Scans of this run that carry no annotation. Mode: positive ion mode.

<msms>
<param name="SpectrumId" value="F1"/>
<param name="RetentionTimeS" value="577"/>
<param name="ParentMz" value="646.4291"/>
<m_z>646.425 280.149 586.413 239.087 262.142 207.138 474.278 644.408 589.376 234.153 255.083 87.045 180.039 130.160 459.257 532.282 524.332 232.133</m_z>
<relInt>1.000 0.333 0.259 0.237 0.220 0.205 0.184 0.179 0.173 0.156 0.156 0.150 0.150 0.147 0.143 0.143 0.141 0.130</relInt>
</msms>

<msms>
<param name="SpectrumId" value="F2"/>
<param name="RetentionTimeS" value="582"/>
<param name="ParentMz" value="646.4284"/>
<m_z>646.428 586.406 644.412 280.155 223.095 474.279 587.410 262.143 590.412 234.147 527.389 534.303 244.131 526.395 588.412 205.086 396.267 263.145</m_z>
<relInt>1.000 0.167 0.166 0.161 0.102 0.102 0.084 0.082 0.079 0.076 0.070 0.067 0.061 0.056 0.050 0.049 0.046 0.045</relInt>
</msms>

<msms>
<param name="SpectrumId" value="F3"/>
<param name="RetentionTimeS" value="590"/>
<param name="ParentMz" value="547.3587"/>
<m_z>157.085 413.262 414.267 301.139 189.017 158.086 296.338 517.372 488.363 54.980 293.062 149.026 207.174 302.146 439.917 491.289 171.006 115.058</m_z>
<relInt>1.000 0.935 0.459 0.372 0.251 0.169 0.169 0.125 0.113 0.112 0.112 0.110 0.110 0.100 0.099 0.093 0.089 0.087</relInt>
</msms>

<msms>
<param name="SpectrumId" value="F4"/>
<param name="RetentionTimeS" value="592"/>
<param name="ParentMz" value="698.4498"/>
<m_z>698.446 413.267 145.086 203.128 261.172 200.122 287.182 533.337 695.961 242.848 696.467 258.167 138.909 417.255 229.143 87.044 427.357 661.181</m_z>
<relInt>1.000 0.296 0.257 0.225 0.213 0.200 0.195 0.143 0.143 0.132 0.123 0.122 0.117 0.108 0.101 0.098 0.095 0.095</relInt>
</msms>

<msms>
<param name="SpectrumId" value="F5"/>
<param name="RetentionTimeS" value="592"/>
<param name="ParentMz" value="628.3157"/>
<m_z>497.278 498.280 628.307 497.359 154.027 442.218 441.212 216.130 351.295 499.284 309.138 517.326 242.155 559.675 420.783 498.746 242.285 244.138</m_z>
<relInt>1.000 0.477 0.339 0.152 0.140 0.135 0.101 0.089 0.084 0.084 0.083 0.077 0.075 0.072 0.070 0.069 0.068 0.066</relInt>
</msms>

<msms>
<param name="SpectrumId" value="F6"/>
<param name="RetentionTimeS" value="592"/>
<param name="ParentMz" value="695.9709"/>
<m_z>87.044 413.266 229.138 203.130 414.272 261.169 200.118 233.167 695.968 157.126 663.442 523.466 693.475 337.264 117.086 417.259 265.895 400.888</m_z>
<relInt>1.000 0.946 0.799 0.699 0.682 0.615 0.603 0.469 0.435 0.356 0.356 0.322 0.322 0.310 0.301 0.293 0.284 0.284</relInt>
</msms>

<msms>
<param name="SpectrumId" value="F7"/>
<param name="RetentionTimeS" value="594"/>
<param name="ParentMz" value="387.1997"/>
<m_z>149.024 387.203 121.030 167.036 86.093 385.356 129.056 385.259 341.197 184.890 276.105 324.358</m_z>
<relInt>1.000 0.374 0.133 0.125 0.122 0.108 0.102 0.102 0.077 0.062 0.058 0.054</relInt>
</msms>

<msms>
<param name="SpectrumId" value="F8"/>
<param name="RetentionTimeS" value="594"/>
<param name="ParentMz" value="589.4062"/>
<m_z>199.130 184.890 310.313 172.980 413.265 497.288 198.780 244.152 149.029 581.399 200.135 213.093 258.147 332.228 378.225 90.973 215.161 428.868</m_z>
<relInt>1.000 0.395 0.279 0.204 0.188 0.173 0.171 0.157 0.149 0.149 0.144 0.142 0.140 0.133 0.131 0.124 0.124 0.122</relInt>
</msms>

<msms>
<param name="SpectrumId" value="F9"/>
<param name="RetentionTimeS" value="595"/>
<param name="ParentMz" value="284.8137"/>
<m_z>186.054 187.060 175.063 188.069 174.054 147.064 186.093 118.070 146.059 92.062 104.049 160.075 130.067 219.981 158.093 174.870 216.917 152.122</m_z>
<relInt>1.000 0.442 0.397 0.238 0.183 0.174 0.166 0.151 0.125 0.121 0.117 0.115 0.108 0.108 0.106 0.106 0.106 0.104</relInt>
</msms>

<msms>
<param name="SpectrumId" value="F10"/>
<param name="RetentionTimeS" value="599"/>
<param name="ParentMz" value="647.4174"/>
<m_z>647.411 179.104 235.130 320.851 475.261 324.175 616.426 343.127 184.892 79.053 402.784 191.103 281.131 400.243 645.345 353.328 87.045 589.383</m_z>
<relInt>1.000 0.156 0.154 0.125 0.125 0.117 0.112 0.110 0.108 0.107 0.105 0.103 0.103 0.102 0.100 0.095 0.094 0.094</relInt>
</msms>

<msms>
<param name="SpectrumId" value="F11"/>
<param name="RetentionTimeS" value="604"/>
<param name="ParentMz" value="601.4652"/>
<m_z>601.461 599.460 594.612 599.386 438.859 277.147 399.167 95.083 111.047 539.401 192.096 268.818 330.112 401.004 324.820 337.962 373.296 298.972</m_z>
<relInt>1.000 0.143 0.135 0.128 0.126 0.122 0.120 0.118 0.118 0.114 0.112 0.112 0.109 0.109 0.107 0.107 0.107 0.105</relInt>
</msms>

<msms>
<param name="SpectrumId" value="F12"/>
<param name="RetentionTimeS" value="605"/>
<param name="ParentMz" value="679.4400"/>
<m_z>679.442 677.417 285.816 665.453 551.320 495.271 371.169 257.104 506.291 145.066 535.465 372.169 465.333 282.323 203.124 299.128 324.111 342.777</m_z>
<relInt>1.000 0.880 0.302 0.302 0.245 0.240 0.237 0.225 0.219 0.204 0.204 0.201 0.201 0.198 0.195 0.195 0.195 0.195</relInt>
</msms>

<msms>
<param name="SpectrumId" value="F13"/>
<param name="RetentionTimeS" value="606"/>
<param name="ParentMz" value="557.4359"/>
<m_z>557.439 134.088 552.460 547.262 514.359 83.083 287.045 401.213 502.815 211.169 257.042 476.478 184.887 342.777 390.475 132.985 158.966 254.131</m_z>
<relInt>1.000 0.139 0.137 0.131 0.127 0.125 0.125 0.125 0.125 0.121 0.121 0.121 0.117 0.117 0.113 0.111 0.111 0.107</relInt>
</msms>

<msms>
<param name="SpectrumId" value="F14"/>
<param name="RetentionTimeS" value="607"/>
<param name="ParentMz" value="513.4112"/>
<m_z>513.409 256.259 338.312 463.801 133.084 510.454 102.099 262.176 345.354 184.884 281.718 362.761 402.113 479.376 470.309 510.318 511.014 462.299</m_z>
<relInt>1.000 0.045 0.032 0.028 0.026 0.025 0.024 0.024 0.024 0.023 0.023 0.023 0.022 0.022 0.022 0.021 0.021 0.021</relInt>
</msms>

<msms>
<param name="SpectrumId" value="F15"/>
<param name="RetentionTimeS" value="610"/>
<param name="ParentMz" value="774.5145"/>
<m_z>774.513 297.136 772.510 305.160 772.496 714.506 306.193 316.225 87.043 219.204 334.161 131.046 766.568 117.091 494.012 613.352 771.001 215.149</m_z>
<relInt>1.000 0.142 0.134 0.126 0.108 0.096 0.087 0.086 0.085 0.085 0.083 0.079 0.079 0.078 0.078 0.075 0.075 0.074</relInt>
</msms>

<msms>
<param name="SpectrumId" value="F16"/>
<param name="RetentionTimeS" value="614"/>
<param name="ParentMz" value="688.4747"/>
<m_z>688.475 686.452 685.434 251.092 549.487 629.459 190.907 576.355 574.340 216.926 211.057 465.233 308.150 284.813 177.122 242.300 164.013 244.130</m_z>
<relInt>1.000 0.514 0.374 0.222 0.214 0.202 0.180 0.153 0.152 0.150 0.134 0.130 0.128 0.113 0.112 0.106 0.105 0.103</relInt>
</msms>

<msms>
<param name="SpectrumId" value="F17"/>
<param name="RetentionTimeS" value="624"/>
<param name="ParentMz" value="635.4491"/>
<m_z>635.444 157.081 633.429 633.538 523.310 457.845 302.208 363.209 459.317 99.078 198.085 522.309 591.391 633.594 199.127 506.326 207.211 346.789</m_z>
<relInt>1.000 0.492 0.307 0.173 0.166 0.149 0.145 0.136 0.136 0.134 0.132 0.130 0.127 0.127 0.123 0.119 0.117 0.117</relInt>
</msms>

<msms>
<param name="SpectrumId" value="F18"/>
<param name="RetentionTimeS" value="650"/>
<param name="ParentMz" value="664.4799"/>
<m_z>664.482 662.500 552.347 661.469 324.147 226.945 90.980 524.473 487.157 553.353 203.122 205.110 310.311 372.271 216.923 393.239 439.142 503.898</m_z>
<relInt>1.000 0.626 0.261 0.229 0.227 0.186 0.172 0.166 0.161 0.161 0.154 0.152 0.152 0.150 0.141 0.134 0.129 0.129</relInt>
</msms>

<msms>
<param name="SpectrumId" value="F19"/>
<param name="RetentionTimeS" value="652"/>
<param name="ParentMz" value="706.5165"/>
<m_z>706.520 563.494 564.501 704.455 313.286 594.409 703.495 446.716 595.419 302.705 216.920 300.981 326.889 162.056 161.015 508.438 251.242 702.507</m_z>
<relInt>1.000 0.706 0.369 0.369 0.357 0.298 0.289 0.262 0.244 0.223 0.220 0.217 0.208 0.199 0.193 0.193 0.190 0.188</relInt>
</msms>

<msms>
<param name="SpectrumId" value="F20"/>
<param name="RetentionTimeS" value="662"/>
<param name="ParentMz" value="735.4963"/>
<m_z>735.494 733.489 239.091 226.952 673.464 179.112 240.095 731.524 732.528 244.850 576.504 226.997 242.277 257.100 402.948 450.216 289.939 182.023</m_z>
<relInt>1.000 0.343 0.314 0.276 0.226 0.213 0.213 0.204 0.184 0.175 0.166 0.155 0.148 0.137 0.135 0.135 0.132 0.130</relInt>
</msms>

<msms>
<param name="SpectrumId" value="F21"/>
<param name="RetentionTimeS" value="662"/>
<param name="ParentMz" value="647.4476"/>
<m_z>647.444 226.949 286.136 304.158 406.228 480.989 582.851 316.857 420.791 513.395 172.037 291.213 351.854 535.326 267.261 320.865 644.910 577.163</m_z>
<relInt>1.000 0.252 0.243 0.231 0.166 0.148 0.146 0.142 0.142 0.142 0.137 0.135 0.135 0.133 0.128 0.128 0.128 0.126</relInt>
</msms>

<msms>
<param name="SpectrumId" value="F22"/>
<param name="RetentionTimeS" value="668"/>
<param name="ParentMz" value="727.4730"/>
<m_z>685.442 424.269 164.012 294.132 258.962 588.529 567.330 173.158 352.918 494.927 725.002 251.001 660.999 437.182 521.028 156.955 226.953 252.964</m_z>
<relInt>1.000 0.959 0.879 0.726 0.524 0.516 0.508 0.500 0.492 0.484 0.468 0.460 0.460 0.452 0.452 0.444 0.444 0.444</relInt>
</msms>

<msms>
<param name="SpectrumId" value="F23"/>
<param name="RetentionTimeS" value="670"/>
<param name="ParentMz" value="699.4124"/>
<m_z>699.414 226.947 645.370 342.959 646.412 557.489 697.474 287.026 324.995 174.051 362.922 158.961 493.279 293.004 326.872 87.044 175.038 216.924</m_z>
<relInt>1.000 0.427 0.200 0.184 0.159 0.156 0.152 0.143 0.140 0.138 0.138 0.136 0.133 0.131 0.131 0.129 0.129 0.129</relInt>
</msms>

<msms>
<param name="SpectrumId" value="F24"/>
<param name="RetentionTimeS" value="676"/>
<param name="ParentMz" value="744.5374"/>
<m_z>744.536 308.145 742.524 251.092 684.513 309.158 572.384 685.523 632.415 688.517 269.099 682.519 306.123 706.421 162.054 252.878 232.763 226.948</m_z>
<relInt>1.000 0.212 0.146 0.130 0.115 0.100 0.091 0.086 0.084 0.080 0.074 0.074 0.058 0.058 0.057 0.057 0.056 0.055</relInt>
</msms>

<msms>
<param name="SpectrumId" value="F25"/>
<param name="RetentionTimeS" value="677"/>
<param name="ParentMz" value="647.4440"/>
<m_z>647.438 211.061 213.076 535.324 226.954 474.289 169.084 475.299 175.033 363.165 587.426 216.925 229.077 295.854 173.036 312.835 633.709 132.989</m_z>
<relInt>1.000 0.266 0.238 0.222 0.210 0.186 0.171 0.163 0.142 0.139 0.129 0.117 0.111 0.111 0.109 0.109 0.106 0.105</relInt>
</msms>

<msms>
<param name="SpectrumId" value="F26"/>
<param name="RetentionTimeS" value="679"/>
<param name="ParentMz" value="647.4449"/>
<m_z>647.445 363.181 211.056 475.303 535.324 536.331 213.077 474.289 165.053 538.338 477.302 226.953 587.554 588.424 193.089 193.047 293.075 391.321</m_z>
<relInt>1.000 0.240 0.233 0.196 0.190 0.167 0.158 0.158 0.146 0.133 0.131 0.122 0.119 0.118 0.115 0.111 0.100 0.097</relInt>
</msms>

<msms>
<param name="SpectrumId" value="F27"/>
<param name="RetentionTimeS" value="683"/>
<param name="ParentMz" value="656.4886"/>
<m_z>656.488 226.953 546.372 544.366 432.229 158.971 158.086 163.122 181.947 220.115 269.181 276.166 208.143 384.016 204.068 216.920 322.125 327.910</m_z>
<relInt>1.000 0.267 0.247 0.232 0.172 0.153 0.136 0.136 0.127 0.122 0.118 0.118 0.114 0.112 0.110 0.108 0.107 0.107</relInt>
</msms>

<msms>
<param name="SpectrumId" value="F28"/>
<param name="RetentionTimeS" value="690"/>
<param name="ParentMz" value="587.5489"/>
<m_z>587.549 226.951 384.966 165.016 164.004 170.809 585.457 135.013 312.043 101.059 216.922 317.928 574.203 205.005 217.008 295.262 404.923 326.090</m_z>
<relInt>1.000 0.209 0.144 0.120 0.116 0.116 0.116 0.113 0.109 0.107 0.107 0.107 0.105 0.100 0.098 0.096 0.092 0.091</relInt>
</msms>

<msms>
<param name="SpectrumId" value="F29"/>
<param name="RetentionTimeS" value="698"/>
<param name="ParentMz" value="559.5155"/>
<m_z>559.516 515.315 216.920 90.974 211.031 158.962 274.275 162.999 480.122 513.203 537.855 162.059 389.068 173.056 190.924 538.459 230.042 126.940</m_z>
<relInt>1.000 0.274 0.254 0.239 0.179 0.170 0.164 0.159 0.157 0.142 0.138 0.136 0.131 0.129 0.127 0.125 0.123 0.121</relInt>
</msms>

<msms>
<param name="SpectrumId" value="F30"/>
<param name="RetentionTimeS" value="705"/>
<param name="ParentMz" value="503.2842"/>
<m_z>503.284 501.332 457.278 418.744 459.294 341.190 168.074 75.970 458.294 386.462 444.353 415.237 457.335 460.292 298.990 501.415 260.985 399.240</m_z>
<relInt>1.000 0.199 0.130 0.121 0.117 0.111 0.109 0.107 0.105 0.103 0.103 0.100 0.096 0.090 0.088 0.082 0.077 0.075</relInt>
</msms>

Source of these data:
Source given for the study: Homo sapiens
Instrument: maXis
Preparation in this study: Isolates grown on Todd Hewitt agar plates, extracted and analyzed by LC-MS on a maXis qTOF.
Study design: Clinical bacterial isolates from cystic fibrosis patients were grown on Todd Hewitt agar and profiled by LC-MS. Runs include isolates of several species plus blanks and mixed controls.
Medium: Todd Hewitt agar
Material: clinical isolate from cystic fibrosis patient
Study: CF Strains Todd Hewitt Agar
Keywords: Cystic fibrosis, bacterial isolates
